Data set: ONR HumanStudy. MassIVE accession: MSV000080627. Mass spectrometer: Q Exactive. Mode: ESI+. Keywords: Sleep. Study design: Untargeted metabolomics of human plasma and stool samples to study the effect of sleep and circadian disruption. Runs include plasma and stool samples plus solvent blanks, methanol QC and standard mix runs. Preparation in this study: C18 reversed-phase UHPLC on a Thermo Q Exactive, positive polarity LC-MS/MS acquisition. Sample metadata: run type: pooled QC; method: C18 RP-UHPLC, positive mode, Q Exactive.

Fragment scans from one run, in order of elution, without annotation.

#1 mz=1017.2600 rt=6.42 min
73.0476 26
91.0573 100
167.0560 36
237.0786 59
239.0804 26
299.0656 32
301.0632 26
356.0767 26
357.0680 37
361.0332 28

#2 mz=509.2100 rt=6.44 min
57.0706 6
89.0611 5
90.9766 100
91.9273 11
158.9659 22
327.2267 92
328.2340 11
373.2320 80
374.2412 20
430.0372 6

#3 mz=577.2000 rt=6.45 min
90.9766 78
91.9275 9
158.9657 8
327.2259 74
328.0627 7
328.2360 12
330.8284 7
373.2327 100
374.2432 23
397.3133 6

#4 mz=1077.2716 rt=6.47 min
73.0476 22
91.0573 100
167.0556 30
285.0092 28
299.0662 20
301.0638 17
356.0765 21
357.0671 27
360.0345 17
361.0326 16

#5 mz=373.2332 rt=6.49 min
90.9766 100
91.9811 3
111.9562 3
113.0168 3
158.9661 5
327.2264 72
328.2315 21

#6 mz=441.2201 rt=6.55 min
59.0610 5
90.9765 100
91.9279 6
129.8702 5
158.9658 17
327.2258 85
328.2353 18
345.6602 5
373.2314 76
374.2403 16

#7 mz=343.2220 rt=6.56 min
89.0601 50
90.9772 100
107.9675 53
299.1978 30
317.8347 26

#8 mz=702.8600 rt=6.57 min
90.9765 80
158.9638 69
226.9310 5
226.9511 100
270.2350 3
294.9425 14
319.2480 3
362.9318 6

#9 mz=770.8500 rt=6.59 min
90.9765 63
91.9257 7
112.9676 4
116.9681 4
158.9637 67
226.9513 100
227.9576 5
294.9417 13
362.9294 6
700.4356 4

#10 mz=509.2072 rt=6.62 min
59.9376 5
90.9764 100
158.9650 10
226.9541 5
327.2267 77
328.2339 11
343.2266 6
373.2325 90
374.2375 14
455.8651 6

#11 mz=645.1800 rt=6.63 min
90.9764 70
120.0507 6
196.9242 6
267.7078 7
293.0120 7
327.2258 56
328.2318 17
373.2322 100
373.9827 7
374.2421 26

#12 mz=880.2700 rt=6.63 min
73.0475 7
90.9774 6
91.0579 19
93.1119 6
237.0788 100
238.0835 19
299.0651 7
311.1007 8
355.0746 20
373.2369 7

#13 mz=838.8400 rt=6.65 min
73.0292 6
90.9765 54
158.9641 56
226.9512 100
294.9402 6
632.7830 5
795.2046 5

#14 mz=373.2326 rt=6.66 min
90.9765 100
91.9260 3
158.9652 3
200.0326 3
327.2262 78
328.2357 16
336.7334 3
368.4377 3
373.2368 20

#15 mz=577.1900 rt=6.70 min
55.9190 6
64.9776 7
90.9765 92
140.1814 7
158.9659 12
327.2269 100
328.2345 26
373.2330 91
374.2415 28

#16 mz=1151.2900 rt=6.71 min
73.0475 23
91.0573 100
167.0561 19
287.0085 13
299.0658 25
301.0639 23
355.0742 29
356.0757 26
357.0736 29
361.0331 27

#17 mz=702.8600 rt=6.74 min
90.9765 67
91.9278 3
158.9639 73
175.9392 2
226.9512 100
227.9578 3
294.9374 13
362.9322 12
572.5219 2
635.0527 2

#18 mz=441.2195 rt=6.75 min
59.0610 8
90.9765 98
145.9886 5
158.9651 15
278.2521 6
327.2263 100
328.2348 29
355.9936 6
373.2327 79
374.2418 24

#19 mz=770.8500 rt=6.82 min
90.9765 58
101.1013 2
124.8963 2
158.9226 2
158.9638 62
226.9308 5
226.9510 100
294.9424 13
362.9321 13
552.5780 2

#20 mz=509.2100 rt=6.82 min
90.9766 100
158.9659 24
164.9202 5
211.0945 5
327.2256 85
328.2347 22
373.2319 97
374.2415 29
429.2179 6

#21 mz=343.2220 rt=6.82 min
74.9401 6
90.9774 28
107.9677 12
264.2717 7
299.1984 12
343.2210 100

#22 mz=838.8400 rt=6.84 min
53.0815 2
90.9765 53
158.9639 60
208.2127 3
226.9515 100
294.9427 14
344.6621 3
362.9301 5

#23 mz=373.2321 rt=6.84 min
62.9823 2
82.9466 2
90.9765 100
99.0127 2
158.9655 6
170.9645 3
327.2260 88
328.2295 21
373.2375 21

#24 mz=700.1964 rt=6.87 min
73.0476 5
90.9766 7
91.0574 24
167.0568 6
225.0448 4
237.0790 100
238.0835 18
355.0748 5
359.0336 16
429.0932 7

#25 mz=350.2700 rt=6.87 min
90.9771 19
98.9472 6
116.9630 6
140.1740 6
205.0452 8
261.7055 7
304.2598 72
305.2676 11
311.1302 25
350.2669 100

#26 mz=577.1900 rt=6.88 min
86.9736 6
86.9786 5
90.9765 81
173.8158 6
180.8854 7
327.2267 85
328.2325 13
373.2328 100
374.2406 24
441.2241 7

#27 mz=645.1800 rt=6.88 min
90.9766 89
91.9256 14
165.1470 7
182.9989 7
327.2271 88
328.2343 16
373.2318 100
374.2394 13
381.3475 8
406.7334 9

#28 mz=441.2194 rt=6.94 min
59.0611 17
90.9765 100
158.9660 9
167.1002 5
253.7330 4
266.8959 5
327.2258 79
328.2350 26
373.2322 85
374.2365 30

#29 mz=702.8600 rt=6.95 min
90.9765 77
158.9639 71
226.9511 100
237.0826 9
238.0822 2
239.0797 3
294.9379 13
362.9319 10

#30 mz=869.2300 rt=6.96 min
73.0471 27
91.0572 100
158.9638 28
226.9509 39
237.0788 51
238.0804 27
239.0804 37
301.0583 30
356.0707 28
357.0672 46

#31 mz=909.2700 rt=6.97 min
59.0607 100
60.0563 21
73.0476 7
91.0572 35
167.0571 24
230.9904 6
239.0987 19
299.0659 18
359.0319 6
361.0316 9

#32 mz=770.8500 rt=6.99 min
90.9765 59
158.9640 60
226.9304 5
226.9513 100
227.9555 2
294.9375 12
346.2330 2
362.9264 13
500.1093 2
755.8127 2

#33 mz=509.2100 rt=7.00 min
90.9766 98
91.9283 6
158.9655 9
222.9823 5
246.9349 5
327.2260 95
328.2339 24
373.2317 100
374.2409 19

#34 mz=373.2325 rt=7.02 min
90.9764 100
103.0762 3
158.9653 4
270.2101 3
327.2258 82
328.2286 19
356.0607 3
373.2375 17

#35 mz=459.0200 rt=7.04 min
90.9774 27
255.0572 100
256.0640 7
323.0491 13

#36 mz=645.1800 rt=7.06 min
90.9766 60
91.9266 7
158.9653 8
327.2263 66
328.2335 8
373.2323 100
374.2430 28
414.3304 7
441.2264 11
605.4473 8

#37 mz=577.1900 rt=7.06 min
90.9764 68
158.9653 10
219.9517 6
226.9547 7
306.9062 7
327.2260 69
328.2340 19
373.2315 100
374.2397 10
375.3772 6

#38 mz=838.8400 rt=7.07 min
90.9765 51
91.9270 6
158.9638 59
226.9310 6
226.9511 100
254.1473 3
294.9424 12
362.9327 10
375.0402 3
430.9236 6

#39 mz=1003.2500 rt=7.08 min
73.0470 33
91.0572 100
167.0575 24
285.0136 20
299.0605 20
301.0647 26
355.0760 22
356.0710 20
357.0675 38
361.0248 23

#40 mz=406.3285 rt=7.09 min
99.8518 5
135.0038 10
135.9087 5
184.8903 14
203.0679 17
228.9797 5
316.9481 5
360.3235 85
361.3335 20
406.3278 100

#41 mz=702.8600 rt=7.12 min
90.9765 79
158.9639 69
226.9311 5
226.9512 100
227.9573 2
294.9428 14
362.9256 10

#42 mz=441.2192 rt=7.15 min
59.0611 19
90.9765 100
107.9681 5
131.8425 5
158.9659 16
327.2257 81
328.2341 15
373.2310 71
374.2399 20
437.9750 4

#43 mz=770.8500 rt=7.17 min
90.9764 60
158.9639 67
226.9513 100
294.9384 15
362.9273 13

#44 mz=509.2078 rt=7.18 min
73.0290 8
90.9765 100
91.9278 7
158.9643 8
214.0425 7
250.0075 6
327.2258 97
328.2346 26
373.2325 80
374.2409 21

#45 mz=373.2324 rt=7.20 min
78.9884 3
90.9765 100
158.9649 4
174.1711 3
197.0423 3
327.2260 85
328.2286 23
369.1176 4
373.2353 22

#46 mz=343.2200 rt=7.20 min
90.9774 31
107.9676 9
299.1996 21
316.0584 6
343.2222 100

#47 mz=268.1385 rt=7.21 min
64.9777 4
73.0286 25
89.0596 4
90.9765 100
98.9852 3
132.9890 2
133.0876 2
158.9639 34
195.1229 7
223.1211 2

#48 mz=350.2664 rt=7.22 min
90.9771 11
162.9787 6
194.1760 8
241.0455 6
265.1224 8
304.2600 98
305.2677 25
311.1292 21
311.2019 9
350.2673 100

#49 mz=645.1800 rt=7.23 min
90.9765 56
158.9651 13
178.1824 7
327.2264 68
328.2334 12
373.2327 100
374.2382 18
418.4256 8
441.2263 9
587.9899 9

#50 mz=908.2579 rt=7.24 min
73.0476 32
91.0581 100
167.0574 37
225.0464 27
239.0984 50
285.0127 29
299.0609 55
355.0690 63
356.0763 30
359.0348 41

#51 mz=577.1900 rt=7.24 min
74.0565 5
90.9765 85
158.9654 8
202.8066 6
327.2256 76
328.2337 12
373.2317 100
374.2418 22

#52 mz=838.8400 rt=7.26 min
73.0290 5
90.9765 54
129.8264 2
158.9640 62
226.9513 100
294.9427 17
307.2483 3
362.9324 13
430.9190 4
542.5739 3

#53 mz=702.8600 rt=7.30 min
90.9766 77
158.9640 86
226.9311 5
226.9513 100
227.9588 3
294.9384 12
362.9321 7

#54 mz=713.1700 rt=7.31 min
58.9610 6
90.9774 43
91.9247 7
149.9632 6
156.9614 6
158.9652 7
181.9551 6
327.2320 36
373.2314 100
374.2409 13

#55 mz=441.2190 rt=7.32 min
59.0611 21
90.9766 100
91.9265 7
121.0660 5
158.9659 16
238.9554 5
327.2261 96
328.2340 17
373.2319 79
374.2379 12

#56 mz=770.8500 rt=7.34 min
90.9765 59
158.9639 64
226.9513 100
227.9577 2
294.9379 13
362.9321 11
430.9192 3

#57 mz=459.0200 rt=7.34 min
73.0289 6
90.9765 37
120.9884 6
158.9654 12
189.0517 8
219.1039 5
255.0580 100
265.8363 6
293.0913 5
323.0502 23

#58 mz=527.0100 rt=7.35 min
57.0312 5
90.9774 26
111.9745 6
115.0056 6
158.9656 8
176.1523 6
188.8501 6
255.0575 100
323.0501 24
457.5065 6

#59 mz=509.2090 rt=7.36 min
89.0600 4
90.9766 100
91.9271 8
105.0717 5
158.9660 21
327.2267 95
328.2361 20
373.2338 64
374.2408 18
504.7671 4

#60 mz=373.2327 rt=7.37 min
71.9830 2
90.9766 100
158.9649 3
175.9967 3
186.1205 3
206.9302 3
226.2806 4
238.9541 3
327.2263 66
328.2292 21

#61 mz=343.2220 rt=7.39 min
72.0005 7
90.9773 32
107.9679 36
228.1488 6
245.2666 7
280.8835 6
299.1989 10
343.2222 100

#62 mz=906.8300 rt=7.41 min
80.1001 4
90.9775 55
91.0583 13
158.9641 73
226.9514 100
227.9564 4
294.9414 12
355.0750 4
362.9311 16
577.4066 4

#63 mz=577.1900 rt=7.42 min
73.0290 5
90.9765 77
158.9655 7
278.1069 6
315.3432 6
327.2262 72
328.2358 23
373.2323 100
374.2427 20
441.2262 6

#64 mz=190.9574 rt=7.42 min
107.9677 5
108.9042 100
149.9307 56
167.9413 17
190.9586 3

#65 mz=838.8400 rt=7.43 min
90.9765 67
91.9230 2
91.9280 5
158.9639 75
190.8407 3
226.9513 100
227.9575 5
294.9423 14
362.9325 14
489.5235 3

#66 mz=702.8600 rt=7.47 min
90.9766 63
158.9639 61
226.9307 5
226.9512 100
294.9382 12
362.9272 9

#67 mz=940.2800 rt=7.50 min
73.0476 18
91.0572 67
167.0573 18
237.0830 100
285.0146 31
299.0610 37
355.0766 30
356.0741 17
357.0745 20
361.0345 24

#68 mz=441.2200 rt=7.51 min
59.0612 22
90.9766 100
158.9648 5
199.7635 4
252.7387 4
327.2269 78
328.2010 4
328.2351 22
373.2321 68
374.2418 17

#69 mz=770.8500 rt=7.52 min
90.9765 50
158.9640 56
226.9312 5
226.9514 100
227.9577 3
294.9380 16
362.9324 11
400.3146 2
430.9217 3

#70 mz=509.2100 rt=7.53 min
90.9765 90
91.9254 10
129.0721 6
158.9655 10
327.2262 100
328.2314 16
332.7888 6
371.9308 6
373.2325 89
374.2410 11

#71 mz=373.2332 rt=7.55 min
59.0856 2
90.9766 100
128.9543 3
274.1755 3
327.2264 72
328.2298 20
329.2469 3
332.3295 3
373.2364 18

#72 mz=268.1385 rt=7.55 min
64.9777 3
73.0286 25
89.0604 4
90.9765 100
98.9852 2
132.9888 3
133.0875 2
158.9639 38
195.1227 7
223.1210 3

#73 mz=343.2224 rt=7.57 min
89.0603 9
90.9772 28
98.1158 7
107.9676 14
129.8832 7
130.0195 8
133.0874 12
213.7733 6
299.1990 13
343.2218 100

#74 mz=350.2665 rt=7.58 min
90.9769 12
91.9259 19
283.0898 7
304.2652 59
305.2667 17
311.1284 9
311.2013 11
350.2666 100

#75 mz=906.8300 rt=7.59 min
90.9775 45
158.9640 57
226.9510 100
294.9413 9
299.0632 4
324.7150 4
359.0374 5
362.9327 19
430.9215 7
538.5837 5

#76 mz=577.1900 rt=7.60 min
75.9646 5
75.9692 4
90.9765 66
158.9657 11
198.2230 5
327.2267 83
328.2333 9
373.2322 100
374.2404 26
517.6155 6

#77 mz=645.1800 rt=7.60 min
90.9766 60
91.9262 15
158.9659 9
172.0900 7
327.2260 74
328.2331 9
373.2326 100
374.2382 16
441.2273 10
547.1871 8

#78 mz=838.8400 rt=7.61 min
90.9765 61
91.9243 4
91.9295 4
158.9639 64
226.9310 6
226.9513 100
294.9427 14
362.9287 6
430.9196 4
619.1848 3

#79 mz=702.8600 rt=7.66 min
90.9765 69
158.9639 67
226.9513 100
227.9547 5
294.9377 10
362.9257 10
430.9125 3

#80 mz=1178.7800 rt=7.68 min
90.9765 34
158.9640 41
226.9310 5
226.9513 100
294.9430 5
362.9262 13
430.9138 11
498.9063 2

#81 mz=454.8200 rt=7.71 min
90.9765 100
111.9369 8
124.0886 9
158.9650 26
161.9701 8
165.1163 9
184.0757 10
344.8036 16
362.8145 9
413.2722 16
